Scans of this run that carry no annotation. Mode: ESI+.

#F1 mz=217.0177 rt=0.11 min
m/e: 55.0535; 83.0459; 98.9697; 111.0375; 115.9580; 133.9658; 155.0615; 173.0709; 175.9733; 199.0835
rel_int: 170; 249; 379; 434; 198; 188; 1000; 934; 625; 147

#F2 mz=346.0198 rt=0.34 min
m/e: 115.1159; 194.0127; 196.0280; 214.0378; 240.0139; 241.9956; 258.0258; 284.0032; 285.9825; 302.0136
rel_int: 314; 133; 144; 304; 136; 206; 185; 635; 166; 1000

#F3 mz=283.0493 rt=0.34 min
m/e: 71.0337; 88.0601; 105.0868; 114.9537; 171.0257; 177.0335
rel_int: 597; 330; 88; 217; 67; 1000

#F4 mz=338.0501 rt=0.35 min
m/e: 71.0382; 88.0647; 90.0627; 105.0891; 177.0431; 179.0399; 230.0488; 232.0431; 283.0486; 285.0465
rel_int: 231; 192; 55; 53; 1000; 901; 54; 75; 53; 142

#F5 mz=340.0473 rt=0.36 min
m/e: 71.0383; 73.0352; 88.0644; 90.0610; 105.0903; 177.0419; 179.0401; 181.0371; 232.0455; 287.0453
rel_int: 141; 84; 127; 90; 52; 411; 1000; 338; 69; 106

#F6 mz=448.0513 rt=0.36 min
m/e: 177.0405; 179.0379; 181.0334; 226.0292; 232.0429; 234.0421; 287.0336; 287.0517; 345.9846; 411.9704
rel_int: 95; 252; 163; 72; 109; 118; 121; 81; 243; 1000

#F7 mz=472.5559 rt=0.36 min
m/e: 112.8993; 114.8970; 142.9386; 219.0219; 256.8138; 326.1230; 436.9306
rel_int: 113; 228; 64; 79; 256; 288; 1000

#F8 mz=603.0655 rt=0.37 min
m/e: 112.8939; 114.8906; 166.9563; 294.8685; 299.0089; 306.7429; 320.7225; 330.9584; 422.6577; 504.8778
rel_int: 654; 538; 514; 573; 440; 612; 427; 434; 630; 1000

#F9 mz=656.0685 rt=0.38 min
m/e: 112.8943; 114.8939; 136.9390; 218.9418; 270.8232; 292.8746; 294.8721; 295.8730; 475.8342; 557.8513
rel_int: 413; 414; 604; 350; 319; 1000; 668; 343; 457; 929

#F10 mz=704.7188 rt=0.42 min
m/e: 234.9190; 236.9140; 292.8704; 294.8698; 308.8479; 310.8491; 506.8033; 508.7854; 524.7441; 606.7596
rel_int: 459; 379; 609; 509; 368; 540; 405; 634; 362; 1000

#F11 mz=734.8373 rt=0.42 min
m/e: 276.9012; 292.8761; 316.9202; 456.8858; 472.8577; 538.8801; 554.8594; 570.8346; 636.8591; 734.8359
rel_int: 212; 695; 275; 406; 266; 230; 617; 173; 413; 1000

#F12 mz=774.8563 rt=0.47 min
m/e: 218.9468; 234.9156; 316.9205; 398.9233; 480.9319; 496.8972; 578.9014; 594.8816; 676.8770; 774.8519
rel_int: 214; 274; 767; 287; 460; 450; 596; 610; 326; 1000

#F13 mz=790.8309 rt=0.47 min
m/e: 234.9160; 316.9188; 332.8924; 414.8966; 496.8968; 512.8745; 594.8818; 610.8430; 692.8533; 790.8195
rel_int: 538; 892; 632; 683; 533; 647; 1000; 633; 471; 965

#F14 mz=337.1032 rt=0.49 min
m/e: 96.9280; 136.9385; 138.9388; 176.8740; 178.8732; 236.9186; 238.9171; 255.0641; 292.8839; 337.1043
rel_int: 143; 193; 320; 288; 139; 272; 165; 272; 178; 1000

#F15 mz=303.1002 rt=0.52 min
m/e: 57.0776; 94.9297; 136.9401; 138.9393; 182.9791; 218.9448; 220.9419; 221.0266; 258.9364; 303.0976
rel_int: 17; 97; 371; 595; 60; 33; 263; 164; 178; 1000

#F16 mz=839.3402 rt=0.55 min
m/e: 425.1364; 453.1678; 839.3384
rel_int: 452; 1000; 107

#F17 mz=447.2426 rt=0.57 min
m/e: 59.0624; 105.0335; 194.1170; 195.1207; 196.1259; 224.1078; 225.1078; 226.1081; 253.1086; 430.1954
rel_int: 875; 308; 515; 1000; 358; 401; 528; 368; 311; 505

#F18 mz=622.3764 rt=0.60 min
m/e: 105.0692; 119.0833; 219.1743; 387.1845; 404.2084; 415.2126; 428.1395; 432.2424; 453.1623; 622.3762
rel_int: 64; 52; 960; 344; 198; 351; 41; 180; 82; 1000

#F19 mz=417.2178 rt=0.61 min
m/e: 91.0546; 92.0597; 107.0872; 119.0857; 120.0891; 121.0923; 135.0786; 136.0834; 399.2071; 417.2169
rel_int: 23; 12; 12; 776; 479; 138; 31; 23; 19; 1000

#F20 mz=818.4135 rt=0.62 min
m/e: 119.0854; 135.0796; 267.1211; 281.1373; 295.1186; 387.1795; 404.2051; 415.2112; 432.2372; 818.4061
rel_int: 101; 25; 14; 52; 13; 178; 104; 1000; 454; 149

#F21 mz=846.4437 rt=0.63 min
m/e: 119.0854; 135.0802; 281.1380; 295.1178; 397.1999; 413.8817; 415.2096; 432.2362; 846.4390
rel_int: 131; 51; 116; 28; 30; 16; 1000; 406; 136

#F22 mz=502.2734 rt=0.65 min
m/e: 88.0770; 119.0838; 119.0977; 135.0821; 297.2264; 373.1844; 415.2105; 449.3574; 485.3612; 502.2802
rel_int: 221; 67; 25; 20; 23; 20; 174; 29; 22; 1000

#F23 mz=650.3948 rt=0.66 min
m/e: 119.0838; 219.1729; 281.1386; 415.2113; 432.2359; 453.1642; 454.1753; 455.1665; 456.1768; 650.3992
rel_int: 114; 717; 87; 568; 263; 53; 72; 75; 173; 1000

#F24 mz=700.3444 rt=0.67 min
m/e: 119.0834; 201.0551; 286.1437; 415.2090; 415.2277; 432.2370; 453.1667; 454.1677; 700.3433
rel_int: 10; 63; 1000; 20; 11; 17; 102; 133; 54

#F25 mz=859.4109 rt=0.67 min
m/e: 194.1149; 224.1024; 252.1001; 385.1856; 433.2430; 437.1812; 445.2116; 445.2800; 453.1632; 473.2653
rel_int: 299; 76; 59; 53; 83; 55; 1000; 36; 214; 659

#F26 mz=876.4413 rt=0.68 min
m/e: 119.0854; 194.1168; 415.2113; 432.2370; 445.2118; 460.2674; 461.2712; 462.2726; 859.4213; 876.4415
rel_int: 86; 216; 733; 300; 1000; 76; 133; 108; 63; 141

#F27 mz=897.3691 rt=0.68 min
m/e: 453.1672; 483.1674; 897.3726
rel_int: 1000; 656; 128

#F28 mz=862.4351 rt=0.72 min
m/e: 119.0847; 281.1372; 297.1369; 415.2109; 431.2014; 432.2375; 448.2318; 454.1639; 476.2625; 862.4431
rel_int: 65; 87; 179; 1000; 213; 534; 152; 59; 42; 190

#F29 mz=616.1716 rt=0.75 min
m/e: 117.0906; 175.1328; 233.1737; 407.3001; 498.1434; 498.1640; 557.1611; 581.4113; 599.4364; 616.1733
rel_int: 7; 10; 9; 7; 11; 8; 179; 10; 45; 1000

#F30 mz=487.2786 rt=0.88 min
m/e: 59.0628; 59.0834; 119.0832; 135.0789; 293.2687; 427.1439; 442.1955; 469.3344; 470.2167; 487.2793
rel_int: 188; 12; 23; 8; 8; 10; 7; 8; 20; 1000

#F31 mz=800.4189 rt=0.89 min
m/e: 119.0856; 281.1378; 313.1211; 369.1823; 386.2074; 397.1997; 415.2122; 416.2160; 432.2379; 800.4144
rel_int: 91; 79; 141; 584; 235; 35; 1000; 34; 238; 194

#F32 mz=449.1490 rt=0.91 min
m/e: 147.1170; 163.0152; 260.9936; 337.0245; 393.0867; 413.3396; 431.3550; 431.9022; 432.2211; 449.1488
rel_int: 32; 35; 136; 416; 937; 16; 38; 16; 27; 1000

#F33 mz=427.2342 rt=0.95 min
m/e: 59.0629; 101.0596; 119.0835; 284.1785; 374.2738; 391.3181; 410.2878; 410.3102; 410.3289; 427.2352
rel_int: 346; 31; 38; 66; 30; 31; 63; 222; 32; 1000

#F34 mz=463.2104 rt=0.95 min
m/e: 59.0627; 195.1229; 381.1065; 415.1987; 418.2134; 422.1723; 445.3178; 446.1924; 446.2241; 463.2108
rel_int: 219; 14; 55; 21; 69; 52; 27; 16; 36; 1000

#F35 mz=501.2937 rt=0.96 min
m/e: 59.0626; 119.0835; 381.1439; 441.1330; 441.1526; 483.3893; 484.3421; 484.3655; 484.3875; 501.2965
rel_int: 101; 52; 71; 28; 28; 23; 25; 47; 29; 1000

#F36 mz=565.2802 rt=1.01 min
m/e: 59.0632; 195.0358; 371.0614; 449.1483; 505.1243; 505.1434; 505.2044; 506.2370; 523.3227; 565.2871
rel_int: 66; 135; 120; 78; 44; 44; 49; 220; 67; 1000

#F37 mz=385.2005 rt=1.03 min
m/e: 105.0716; 130.0493; 133.0641; 233.1201; 235.1374; 251.1279; 265.1469; 325.1710; 350.2822; 367.1911
rel_int: 42; 36; 1000; 39; 34; 248; 95; 46; 36; 97

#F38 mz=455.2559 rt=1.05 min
m/e: 59.0622; 149.0219; 261.1120; 401.9852; 437.3704; 455.2538
rel_int: 275; 12; 13; 8; 21; 1000

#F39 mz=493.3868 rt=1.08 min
m/e: 116.9668; 184.0692; 195.0355; 252.0498; 308.1035; 363.1694; 364.1720; 449.1466; 475.3757; 476.3006
rel_int: 138; 131; 1000; 72; 104; 158; 243; 75; 202; 151

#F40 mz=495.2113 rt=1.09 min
m/e: 184.0719; 185.0751; 301.1385; 374.9882; 435.1566; 437.1868; 477.3062; 477.3295; 478.3041; 495.2122
rel_int: 290; 93; 42; 17; 76; 19; 19; 24; 15; 1000

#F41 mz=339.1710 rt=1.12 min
m/e: 98.9744; 129.0724; 158.9949; 219.0159; 227.0466; 227.0675; 237.0134; 279.0325; 283.1052; 339.1704
rel_int: 452; 110; 479; 216; 327; 146; 336; 122; 765; 1000

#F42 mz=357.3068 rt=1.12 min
m/e: 59.0629; 130.0780; 227.0367; 228.0501; 283.1140; 284.1096; 340.1739; 340.2623; 340.3716; 357.3077
rel_int: 984; 70; 60; 407; 104; 815; 1000; 114; 114; 476

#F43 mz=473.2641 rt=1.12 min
m/e: 59.0623; 116.9676; 152.9863; 195.0353; 279.0935; 294.1442; 412.9579; 473.2595
rel_int: 250; 28; 6; 194; 12; 7; 6; 1000

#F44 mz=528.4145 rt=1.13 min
m/e: 89.0610; 133.0854; 177.1112; 371.2255; 405.3720; 475.3741; 493.3874; 511.3843; 511.4131; 528.4091
rel_int: 43; 48; 56; 177; 29; 93; 127; 220; 79; 1000

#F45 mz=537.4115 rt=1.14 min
m/e: 105.0701; 223.1698; 394.0916; 400.1850; 450.1488; 466.3678; 502.4032; 519.3995; 520.2405; 537.4145
rel_int: 193; 141; 207; 349; 317; 245; 422; 398; 1000; 738

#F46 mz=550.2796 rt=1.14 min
m/e: 105.0702; 119.0485; 119.0874; 265.1075; 399.1836; 477.1667; 505.2156; 533.2248; 533.2625; 550.2809
rel_int: 67; 247; 79; 116; 345; 192; 156; 81; 61; 1000

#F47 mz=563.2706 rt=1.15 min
m/e: 59.0621; 116.9646; 195.0346; 285.1816; 466.3730; 483.4196; 503.2283; 503.3059; 518.3278; 563.2733
rel_int: 116; 37; 412; 86; 49; 37; 169; 63; 26; 1000

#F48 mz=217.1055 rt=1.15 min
m/e: 83.0504; 98.9769; 111.0438; 129.0542; 133.9780; 155.0717; 158.0126; 173.0822; 175.9815; 217.1076
rel_int: 68; 157; 184; 68; 69; 323; 113; 250; 193; 1000

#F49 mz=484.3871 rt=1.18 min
m/e: 133.0857; 327.2030; 389.3339; 403.3510; 413.3386; 421.3712; 431.3521; 449.3633; 467.3666; 484.3855
rel_int: 78; 161; 73; 141; 172; 124; 327; 305; 611; 1000

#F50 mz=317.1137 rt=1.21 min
m/e: 81.0728; 136.9290; 196.9608; 246.2337; 256.9693; 264.2433; 282.2501; 300.2216; 300.2534; 317.1145
rel_int: 28; 34; 34; 56; 39; 103; 184; 42; 110; 1000

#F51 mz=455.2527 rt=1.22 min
m/e: 59.0631; 195.0314; 231.0688; 275.1852; 383.3385; 419.3492; 437.2968; 437.3352; 438.3393; 455.2526
rel_int: 839; 19; 28; 30; 18; 28; 29; 10; 10; 1000

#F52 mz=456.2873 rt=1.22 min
m/e: 59.0623; 135.0797; 156.1374; 207.0996; 279.2250; 344.9384; 397.2020; 421.3296; 439.2711; 456.2857
rel_int: 113; 19; 177; 19; 29; 18; 28; 18; 20; 1000

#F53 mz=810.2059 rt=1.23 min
m/e: 263.1252; 397.1986; 414.2327; 557.1640; 616.1749; 810.2004
rel_int: 22; 511; 15; 32; 1000; 740

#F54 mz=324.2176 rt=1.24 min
m/e: 115.0761; 149.0245; 201.0489; 205.0837; 279.0993; 279.1475; 279.1634; 279.1962; 289.2037; 307.2265
rel_int: 296; 1000; 169; 413; 374; 125; 324; 100; 241; 183

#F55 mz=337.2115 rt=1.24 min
m/e: 59.0624; 133.0635; 159.1123; 187.1073; 277.0244; 279.0901; 295.0319; 319.2052; 319.2265; 337.2101
rel_int: 1000; 124; 54; 58; 71; 85; 63; 54; 72; 773

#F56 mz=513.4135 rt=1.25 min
m/e: 59.0636; 119.0807; 184.0721; 281.2418; 319.2960; 442.3793; 478.3934; 495.3347; 496.4109; 513.4083
rel_int: 294; 156; 391; 259; 214; 252; 1000; 534; 229; 634

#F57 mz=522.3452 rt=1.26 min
m/e: 125.0003; 184.0727; 185.0764; 186.0760; 393.0882; 449.1502; 504.3293; 505.3016; 520.6885; 522.3436
rel_int: 18; 381; 168; 111; 23; 32; 39; 30; 22; 1000

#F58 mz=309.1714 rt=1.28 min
m/e: 69.0347; 95.0879; 116.9754; 133.0631; 195.0383; 201.0934; 231.0986; 249.1140; 292.2230; 292.2495
rel_int: 116; 190; 120; 906; 78; 158; 1000; 395; 190; 95

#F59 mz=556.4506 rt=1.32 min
m/e: 195.0370; 223.1675; 317.2756; 347.2974; 371.2246; 485.4060; 503.4084; 521.4185; 539.4306; 556.4429
rel_int: 69; 84; 70; 49; 155; 67; 397; 1000; 579; 676

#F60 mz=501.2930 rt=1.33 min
m/e: 59.0628; 119.0824; 195.0381; 249.1113; 456.2889; 484.3570; 501.2985
rel_int: 274; 15; 14; 24; 15; 53; 1000

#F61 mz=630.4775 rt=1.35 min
m/e: 89.0613; 133.0856; 177.1102; 184.0684; 459.2764; 557.1647; 572.3328; 613.4332; 613.4514; 630.4739
rel_int: 38; 50; 43; 38; 150; 27; 99; 23; 65; 1000

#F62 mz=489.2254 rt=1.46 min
m/e: 59.0629; 100.1105; 105.0710; 134.0671; 195.0376; 249.1125; 392.3568; 416.2165; 472.3055; 489.2287
rel_int: 297; 30; 54; 20; 52; 41; 30; 34; 22; 1000

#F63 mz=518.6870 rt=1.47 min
m/e: 86.0967; 146.9817; 184.0732; 257.2484; 313.2734; 335.2569; 459.2469; 516.6592
rel_int: 25; 225; 14; 25; 407; 18; 1000; 16

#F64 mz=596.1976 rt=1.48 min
m/e: 117.0116; 359.0868; 415.1438; 467.0425; 493.0914; 523.1059; 534.2888; 549.1551; 579.1663; 596.1909
rel_int: 62; 36; 69; 57; 80; 441; 37; 49; 1000; 277

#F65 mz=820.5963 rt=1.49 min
m/e: 89.0599; 133.0853; 177.1117; 483.2394; 518.3224; 542.3221; 591.3544; 635.3840; 803.5627; 820.5984
rel_int: 9; 21; 16; 6; 37; 120; 6; 108; 8; 1000

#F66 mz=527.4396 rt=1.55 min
m/e: 59.0636; 195.0381; 283.1698; 313.2722; 327.1991; 328.2066; 497.7734; 502.3286; 510.4147; 527.4410
rel_int: 225; 30; 17; 18; 36; 23; 17; 65; 11; 1000

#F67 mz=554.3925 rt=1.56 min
m/e: 184.0729; 313.2729; 478.3297; 496.3384; 519.4043; 537.4114; 554.3920
rel_int: 387; 11; 42; 1000; 16; 11; 102

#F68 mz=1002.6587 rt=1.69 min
m/e: 104.1061; 459.2554; 478.3198; 496.3401; 510.3575; 518.3231; 534.2925; 755.0082; 991.6713; 1002.6577
rel_int: 9; 13; 18; 140; 14; 96; 27; 8; 446; 1000

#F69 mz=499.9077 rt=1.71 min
m/e: 104.1090; 105.1122; 184.0732; 185.0740; 186.0757; 314.2707; 481.3380; 482.3335; 483.3456; 497.3459
rel_int: 306; 142; 784; 648; 664; 140; 1000; 135; 162; 145

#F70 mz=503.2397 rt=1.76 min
m/e: 59.0635; 105.0717; 119.0469; 119.0833; 309.1360; 383.1487; 406.3826; 444.2698; 444.2967; 485.4052
rel_int: 650; 491; 92; 1000; 223; 331; 85; 371; 89; 280

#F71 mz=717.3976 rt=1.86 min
m/e: 104.1077; 184.0721; 195.0367; 504.3548; 505.3423; 522.3552; 523.3582
rel_int: 19; 91; 12; 32; 77; 274; 1000

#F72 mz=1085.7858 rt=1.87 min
m/e: 485.2732; 486.2685; 518.2987; 522.3574; 523.3565; 544.3352; 545.3414; 560.3231; 789.4926; 1085.7743
rel_int: 106; 53; 25; 67; 24; 1000; 810; 25; 35; 876

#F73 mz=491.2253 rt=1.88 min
m/e: 147.0199; 159.0218; 165.0310; 183.0408; 211.1273; 229.0019; 379.1021; 417.1512; 435.1693; 491.2281
rel_int: 60; 58; 105; 160; 50; 339; 77; 62; 1000; 351

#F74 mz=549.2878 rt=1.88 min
m/e: 59.0621; 184.0751; 185.0754; 195.0336; 339.2857; 435.1797; 485.2885; 490.2496; 514.3773; 549.2921
rel_int: 105; 125; 34; 29; 13; 15; 16; 61; 16; 1000

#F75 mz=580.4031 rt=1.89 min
m/e: 104.1074; 184.0731; 504.3432; 522.3552; 580.4069
rel_int: 25; 102; 47; 1000; 133

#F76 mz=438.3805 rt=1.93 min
m/e: 133.0844; 177.1171; 239.1488; 319.1927; 320.1987; 337.1667; 337.2060; 378.2293; 403.3175; 421.3512
rel_int: 169; 100; 606; 1000; 169; 133; 151; 502; 213; 690

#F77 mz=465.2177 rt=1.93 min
m/e: 119.0860; 197.0709; 220.1239; 223.1491; 235.1481; 237.1637; 281.1083; 313.1332; 331.1457; 465.2185
rel_int: 97; 134; 343; 95; 1000; 259; 108; 87; 556; 205

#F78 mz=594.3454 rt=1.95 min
m/e: 184.0725; 497.0910; 515.1077; 535.2771; 541.4531; 553.1545; 559.4692; 559.4980; 576.4722; 577.3612
rel_int: 268; 1000; 93; 359; 60; 261; 277; 45; 165; 48

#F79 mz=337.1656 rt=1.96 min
m/e: 89.0609; 151.0956; 152.1004; 170.9934; 185.0105; 211.0257; 319.1931; 320.2877; 335.1499; 337.1663
rel_int: 134; 387; 225; 314; 167; 155; 135; 190; 177; 1000

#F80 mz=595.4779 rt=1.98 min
m/e: 184.0721; 401.1926; 496.3373; 498.0945; 535.2112; 559.4771; 560.4592; 560.4797; 577.4780; 595.4693
rel_int: 150; 1000; 333; 527; 166; 552; 155; 201; 723; 419

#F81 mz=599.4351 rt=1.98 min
m/e: 59.0622; 219.1720; 319.1934; 337.2029; 346.1720; 364.1825; 470.2341; 512.3641; 526.2880; 599.4304
rel_int: 116; 95; 1000; 147; 55; 46; 45; 67; 99; 611

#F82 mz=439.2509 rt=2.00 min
m/e: 135.0819; 267.2862; 285.3031; 319.1948; 337.2037; 379.2162; 421.2917; 422.2348; 422.3480; 439.2500
rel_int: 29; 40; 29; 1000; 164; 177; 31; 25; 30; 292

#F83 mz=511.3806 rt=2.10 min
m/e: 86.0975; 104.1075; 105.1104; 124.9998; 184.0732; 185.0757; 328.2925; 455.1349; 493.3468; 509.7221
rel_int: 43; 232; 85; 57; 1000; 250; 60; 65; 469; 33

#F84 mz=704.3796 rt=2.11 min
m/e: 104.1079; 184.0741; 492.3463; 510.3530; 704.3877
rel_int: 23; 79; 50; 1000; 175

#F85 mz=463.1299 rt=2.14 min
m/e: 207.0310; 223.0632; 225.0459; 266.9993; 281.0516; 297.0823; 355.0699; 371.0964; 371.1096; 463.1320
rel_int: 378; 718; 108; 127; 1000; 329; 343; 128; 153; 112

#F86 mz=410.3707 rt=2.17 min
m/e: 59.0628; 71.0843; 113.1398; 115.0755; 149.0231; 167.0328; 261.1496; 279.1609; 393.2336; 393.2792
rel_int: 177; 61; 55; 152; 1000; 222; 142; 138; 184; 61

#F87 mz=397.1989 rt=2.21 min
m/e: 119.0852; 149.0205; 175.0055; 277.0291; 296.2032; 315.1614; 356.1897; 380.2108; 380.3340; 397.2024
rel_int: 593; 151; 141; 110; 240; 462; 146; 251; 114; 1000

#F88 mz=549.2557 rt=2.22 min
m/e: 119.0862; 120.0893; 133.0648; 263.1282; 264.1303; 397.1999; 398.2036; 412.1832; 531.2684; 532.2770
rel_int: 351; 129; 67; 86; 73; 41; 104; 52; 29; 1000

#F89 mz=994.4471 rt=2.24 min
m/e: 377.0917; 433.1534; 489.2162; 506.2410; 865.2859; 865.3176; 921.3569; 977.4092; 977.4416; 994.4525
rel_int: 202; 278; 1000; 279; 30; 35; 41; 71; 24; 301

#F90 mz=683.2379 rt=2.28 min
m/e: 116.9705; 134.9813; 151.0977; 195.0356; 324.9042; 427.0132; 445.0197; 554.8364; 623.3505; 683.2431
rel_int: 89; 36; 24; 918; 49; 204; 97; 63; 53; 1000

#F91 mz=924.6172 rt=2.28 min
m/e: 195.1230; 377.3236; 394.3521; 531.2766; 651.3892; 667.2865; 668.2859; 669.4067; 865.6188; 924.6085
rel_int: 361; 499; 1000; 54; 34; 52; 61; 35; 59; 65

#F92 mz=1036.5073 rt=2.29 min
m/e: 119.0863; 235.1518; 307.1119; 397.2054; 506.3559; 531.2729; 546.3590; 548.2963; 562.3217; 1036.5084
rel_int: 38; 23; 28; 49; 50; 1000; 26; 414; 75; 317

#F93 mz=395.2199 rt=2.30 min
m/e: 89.0618; 133.0853; 156.9803; 170.9960; 195.1222; 196.1263; 313.1676; 354.1924; 378.3289; 395.2202
rel_int: 196; 217; 103; 132; 980; 599; 917; 337; 1000; 253

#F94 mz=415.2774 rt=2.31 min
m/e: 98.9773; 119.0863; 295.1947; 313.2032; 331.2147; 355.2185; 373.2283; 373.2516; 374.2165; 415.2814
rel_int: 19; 68; 1000; 291; 18; 212; 34; 15; 13; 480

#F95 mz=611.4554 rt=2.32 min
m/e: 279.2322; 280.2371; 295.1933; 313.2056; 404.3610; 551.4304; 558.4595; 569.4438; 576.4707; 594.4781
rel_int: 132; 110; 1000; 303; 96; 955; 259; 83; 615; 508

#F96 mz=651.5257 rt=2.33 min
m/e: 59.0629; 184.0732; 185.0771; 195.0352; 313.1631; 354.1902; 571.2103; 591.3647; 591.3872; 651.5252
rel_int: 157; 721; 147; 77; 50; 57; 53; 65; 247; 1000

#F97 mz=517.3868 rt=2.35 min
m/e: 195.0370; 223.0514; 237.1469; 239.1587; 349.0605; 350.1851; 405.1230; 461.1811; 499.3858; 517.3847
rel_int: 31; 50; 175; 81; 67; 28; 106; 284; 76; 1000

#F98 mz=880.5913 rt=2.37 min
m/e: 119.0860; 151.0956; 333.2985; 350.3287; 397.2037; 531.2719; 548.2996; 818.5599; 820.5664; 880.5856
rel_int: 84; 101; 117; 192; 97; 1000; 399; 58; 67; 190

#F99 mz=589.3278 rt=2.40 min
m/e: 59.0627; 507.1905; 529.1750; 531.2732; 587.4374; 587.5787; 589.3274
rel_int: 125; 7; 7; 7; 10; 6; 1000

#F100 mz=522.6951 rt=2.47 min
m/e: 86.0984; 104.1080; 125.0003; 166.0616; 184.0728; 339.3014; 435.1529; 504.3476; 505.2575
rel_int: 120; 263; 45; 34; 1000; 115; 56; 519; 40

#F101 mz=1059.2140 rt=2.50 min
m/e: 487.2874; 524.3702; 525.3698; 546.3489; 547.3549; 797.5467; 1047.7330; 1048.7396; 1055.8512; 1059.2269
rel_int: 15; 133; 29; 30; 25; 12; 245; 164; 20; 1000

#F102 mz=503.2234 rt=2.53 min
m/e: 147.0197; 175.0144; 241.0648; 321.0290; 321.2013; 377.0911; 406.3689; 433.1526; 440.3198; 486.2285
rel_int: 189; 62; 61; 432; 73; 1000; 48; 453; 58; 185

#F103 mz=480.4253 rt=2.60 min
m/e: 239.1495; 281.0490; 341.0163; 355.0721; 417.3680; 427.3515; 429.0860; 435.3643; 445.3670; 480.4278
rel_int: 141; 54; 75; 81; 36; 64; 92; 46; 55; 1000

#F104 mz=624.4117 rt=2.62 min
m/e: 59.0626; 259.0111; 430.3062; 504.2909; 506.2903; 523.2065; 553.4222; 561.4802; 562.3168; 624.4131
rel_int: 255; 134; 85; 82; 141; 89; 97; 73; 442; 1000

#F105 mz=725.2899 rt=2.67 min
m/e: 88.0766; 116.9654; 195.0359; 581.2399; 637.3030; 665.3220; 686.2911; 686.7927; 695.3041; 725.2792
rel_int: 70; 70; 1000; 144; 209; 81; 60; 159; 208; 125

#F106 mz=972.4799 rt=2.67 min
m/e: 525.1801; 581.2428; 637.3049; 638.3118; 654.3322; 972.4837
rel_int: 23; 165; 1000; 37; 256; 154

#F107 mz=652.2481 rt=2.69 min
m/e: 184.0741; 184.0799; 581.2388; 635.2886; 635.3311; 637.2912
rel_int: 39; 18; 47; 1000; 65; 114

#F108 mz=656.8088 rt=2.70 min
m/e: 526.1818; 527.1861; 581.2405; 582.2444; 583.2491; 584.2484; 637.3051; 639.3115; 640.3142; 656.8076
rel_int: 40; 99; 95; 98; 407; 37; 248; 1000; 107; 52

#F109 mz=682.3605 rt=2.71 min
m/e: 525.1782; 581.2395; 637.3052; 682.3624
rel_int: 27; 139; 228; 1000

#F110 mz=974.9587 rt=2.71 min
m/e: 581.2384; 582.2446; 637.3031; 638.3078; 639.3104; 640.3141; 654.3304; 655.3348; 659.2861; 974.9603
rel_int: 123; 41; 1000; 234; 182; 79; 147; 47; 657; 555

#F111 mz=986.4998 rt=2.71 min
m/e: 525.1720; 581.2406; 637.3048; 638.3107; 654.3279; 659.2923; 676.2602; 677.2634; 682.3614; 986.4995
rel_int: 46; 151; 1000; 37; 199; 80; 39; 30; 970; 227

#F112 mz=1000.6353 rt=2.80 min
m/e: 151.0965; 347.3158; 364.3427; 393.0875; 469.1178; 525.1834; 581.2449; 637.3028; 682.3615; 1000.6388
rel_int: 430; 538; 1000; 13; 15; 31; 61; 81; 23; 385

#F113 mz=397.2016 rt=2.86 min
m/e: 119.0853; 133.0631; 149.0216; 150.0229; 256.9648; 263.1287; 276.9368; 277.0151; 380.1970; 397.1996
rel_int: 598; 93; 68; 57; 45; 158; 73; 58; 195; 1000

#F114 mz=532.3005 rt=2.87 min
m/e: 119.0855; 120.0892; 133.0640; 134.0679; 263.1274; 264.1308; 397.1996; 398.2022; 412.1857; 473.3001
rel_int: 1000; 356; 174; 70; 139; 117; 75; 182; 101; 89

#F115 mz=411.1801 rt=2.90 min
m/e: 59.0625; 133.0648; 149.0217; 150.0258; 195.0358; 217.0174; 217.1114; 253.1377; 394.2317; 411.1785
rel_int: 87; 354; 201; 137; 496; 1000; 97; 63; 225; 433

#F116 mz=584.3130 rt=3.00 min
m/e: 159.0786; 195.0354; 231.0757; 372.0504; 373.0992; 483.1956; 539.2553; 567.4480; 567.4772; 584.3126
rel_int: 216; 48; 55; 48; 67; 181; 962; 52; 56; 1000

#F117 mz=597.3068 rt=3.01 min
m/e: 59.0632; 281.2459; 317.2657; 455.1379; 544.4913; 561.5023; 562.4867; 579.4941; 580.5002; 597.3068
rel_int: 141; 22; 22; 24; 17; 10; 69; 23; 12; 1000

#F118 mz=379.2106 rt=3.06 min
m/e: 95.0847; 133.0996; 149.0241; 214.9492; 251.1978; 276.9809; 319.2058; 326.2354; 344.2432; 362.2560
rel_int: 59; 93; 148; 267; 208; 101; 72; 378; 337; 1000

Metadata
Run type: pooled QC
Method: positive mode
Data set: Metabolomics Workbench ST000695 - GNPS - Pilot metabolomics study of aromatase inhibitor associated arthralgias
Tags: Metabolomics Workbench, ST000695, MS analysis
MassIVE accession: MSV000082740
